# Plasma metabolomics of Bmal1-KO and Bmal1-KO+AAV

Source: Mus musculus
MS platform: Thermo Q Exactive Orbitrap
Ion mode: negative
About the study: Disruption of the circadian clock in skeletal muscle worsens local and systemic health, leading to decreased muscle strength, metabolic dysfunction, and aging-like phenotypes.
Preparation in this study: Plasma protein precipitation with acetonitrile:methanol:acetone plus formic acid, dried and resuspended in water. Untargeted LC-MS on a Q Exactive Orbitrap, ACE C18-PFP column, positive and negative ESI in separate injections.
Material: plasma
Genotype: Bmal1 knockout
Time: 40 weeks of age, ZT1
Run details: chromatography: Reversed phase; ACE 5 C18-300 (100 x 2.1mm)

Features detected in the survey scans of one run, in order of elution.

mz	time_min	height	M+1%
325.923	0.87	1.5e5	-
241.921	0.87	1.3e5	-
100.004	0.87	1.2e5	-
353.054	0.87	1.1e5	-
269.962	0.87	1.0e5	-
505.791	0.87	1.0e5	-
329.918	0.87	9.8e4	-
635.684	0.87	8.6e4	-
617.711	0.87	7.7e4	-
154.045	0.87	2.1e5	-
282.982	0.87	1.5e5	-
292.922	0.87	1.3e5	-
459.812	0.87	1.2e5	-
204.905	0.87	1.0e5	-
102.056	0.87	9.0e4	-
565.906	0.87	8.4e4	-
267.965	0.87	8.0e4	-
258.923	0.87	8.0e4	-
294.803	0.88	2.1e5	-
390.868	0.88	9.4e4	-
461.809	0.88	8.8e4	-
291.960	0.88	2.3e5	-
347.920	0.88	1.7e5	-
254.981	0.88	1.1e5	-
244.787	0.88	1.0e5	-
289.962	0.88	1.9e5	-
184.074	0.88	1.6e5	-
199.330	0.88	1.2e5	-
193.815	0.88	1.1e5	-
158.846	0.88	1.0e5	-
365.892	0.88	9.8e4	-
238.039	0.88	9.8e4	25
198.742	0.88	9.1e4	-
309.931	0.88	7.7e4	-
84.951	0.89	4.4e5	-
349.918	0.89	2.7e5	-
351.915	0.89	1.7e5	-
300.038	0.89	1.6e5	-
292.806	0.89	1.4e5	-
523.794	0.89	1.3e5	-
293.957	0.89	1.3e5	-
209.961	0.89	9.9e4	-
307.933	0.89	8.7e4	-
140.913	0.89	2.0e5	-
142.910	0.89	1.5e5	-
178.039	0.89	1.3e5	-
525.791	0.89	1.1e5	-
541.765	0.89	8.9e4	-
583.749	0.89	8.5e4	-
207.050	0.89	3.8e5	-
260.071	0.89	1.2e5	-
180.034	0.89	9.8e4	-
110.975	0.90	5.4e5	-
189.088	0.90	1.4e5	-
334.791	0.90	1.3e5	-
114.019	0.90	9.4e4	-
231.027	0.90	8.0e4	-
539.768	0.90	7.8e4	-
132.030	0.90	5.0e5	-
152.986	0.90	4.6e5	-
164.975	0.90	3.9e5	-
228.902	0.90	1.3e5	-
288.858	0.90	1.2e5	-
333.059	0.90	1.2e5	-
344.913	0.90	8.6e4	-
242.987	0.90	8.1e4	-
269.087	0.90	8.0e4	-
228.996	0.90	3.5e5	-
286.955	0.90	1.9e5	-
296.800	0.90	1.2e5	-
278.895	0.90	1.0e5	-
285.083	0.90	1.0e5	-
222.933	0.90	9.7e4	-
189.989	0.90	9.1e4	-
338.850	0.90	8.7e4	-
234.848	0.90	8.4e4	-
236.845	0.90	7.8e4	-
220.936	0.91	1.6e5	-
183.006	0.91	1.3e5	-
810.396	0.91	1.1e5	-
244.984	0.91	8.3e4	-
286.861	0.91	1.2e5	-
352.761	0.91	1.1e5	-
452.706	0.91	8.3e4	-
412.718	0.91	7.7e4	-
394.746	0.91	1.1e5	-
396.743	0.91	9.2e4	-
470.676	0.91	9.2e4	-
184.986	0.92	1.3e5	-
207.004	0.92	1.1e5	-
132.967	0.92	2.9e5	-
255.072	0.92	7.8e4	-
230.899	0.92	7.6e4	-
110.970	0.92	3.2e5	-
234.859	0.92	1.2e5	-
312.942	0.92	1.1e5	-
170.944	0.92	9.9e4	-
171.042	0.92	8.8e4	-
154.898	0.92	8.4e4	-
236.856	0.92	8.3e4	-
75.008	0.93	6.7e5	-
200.965	0.93	6.3e5	-
134.964	0.93	1.1e5	-
154.919	0.93	2.3e5	-
156.915	0.93	9.2e4	-
488.919	0.93	2.6e5	-
435.044	0.93	2.5e5	-
225.020	0.93	1.3e5	-
588.862	0.93	1.3e5	-
495.001	0.93	1.2e5	-
526.893	0.93	1.1e5	-
296.073	0.93	9.9e4	-
664.792	0.93	9.0e4	-
223.024	0.94	4.3e5	-
472.946	0.94	4.1e5	-
474.943	0.94	2.8e5	-
532.902	0.94	2.2e5	-
530.904	0.94	1.9e5	-
437.041	0.94	1.7e5	-
606.833	0.94	1.7e5	-
387.114	0.94	1.5e5	-
546.877	0.94	1.5e5	-
548.875	0.94	1.5e5	-
590.860	0.94	1.4e5	-
510.920	0.94	1.3e5	-
508.922	0.94	1.0e5	-
524.896	0.94	1.0e5	-
493.003	0.94	9.5e4	-
604.837	0.94	9.3e4	-
608.832	0.94	7.9e4	-
408.979	0.94	7.0e5	13
414.987	0.94	7.0e5	13
450.964	0.94	5.8e5	15
466.938	0.94	2.9e5	-
468.936	0.94	2.4e5	-
490.916	0.94	1.6e5	-
298.093	0.94	1.2e5	-
737.046	0.94	1.2e5	-
432.956	0.94	1.1e5	-
753.022	0.94	1.1e5	-
592.858	0.94	8.1e4	-
371.023	0.94	7.0e5	14
671.100	0.94	5.1e5	24
143.046	0.94	4.9e5	-
373.001	0.94	4.4e5	-
693.084	0.94	3.4e5	24
430.960	0.94	2.7e5	-
709.056	0.94	2.3e5	-
303.938	0.94	1.9e5	-
295.006	0.94	1.7e5	-
715.062	0.94	1.5e5	-
388.996	0.94	1.2e5	-
604.016	0.94	1.2e5	-
257.055	0.94	9.1e4	-
159.077	0.94	9.0e4	-
424.952	0.94	8.9e4	-
460.061	0.94	8.7e4	-
339.915	0.94	8.0e4	-
229.011	0.95	6.6e5	-
189.052	0.95	3.7e5	-
386.998	0.95	3.6e5	-
173.057	0.95	2.5e5	-
305.935	0.95	1.8e5	-
211.002	0.95	1.8e5	-
655.183	0.95	1.5e5	-
401.951	0.95	1.4e5	-
433.015	0.95	1.2e5	-
582.032	0.95	1.2e5	-
240.002	0.95	1.2e5	-
261.954	0.95	9.9e4	-
731.037	0.95	9.7e4	-
606.012	0.95	9.6e4	-
619.989	0.95	9.3e4	-
341.912	0.95	9.0e4	-
218.020	0.95	8.8e4	-
524.074	0.95	4.5e5	20
245.979	0.95	3.3e5	-
425.043	0.95	2.9e5	-
687.075	0.95	2.2e5	-
247.976	0.95	2.2e5	-
546.056	0.95	1.9e5	-
283.953	0.95	1.9e5	-
217.083	0.95	1.8e5	-
281.957	0.95	1.8e5	-
367.104	0.95	1.7e5	-
111.020	0.95	1.6e5	-
193.035	0.95	1.5e5	-
818.142	0.95	1.2e5	-
666.096	0.95	1.1e5	-
824.153	0.95	1.1e5	-
347.004	0.95	1.0e5	-
562.029	0.95	9.6e4	-
681.064	0.95	9.5e4	-
573.103	0.95	9.0e4	-
203.995	0.95	8.6e4	-
237.048	0.95	5.2e5	-
403.061	0.95	4.5e5	-
133.081	0.95	2.8e5	-
540.047	0.95	2.2e5	-
302.056	0.95	1.4e5	-
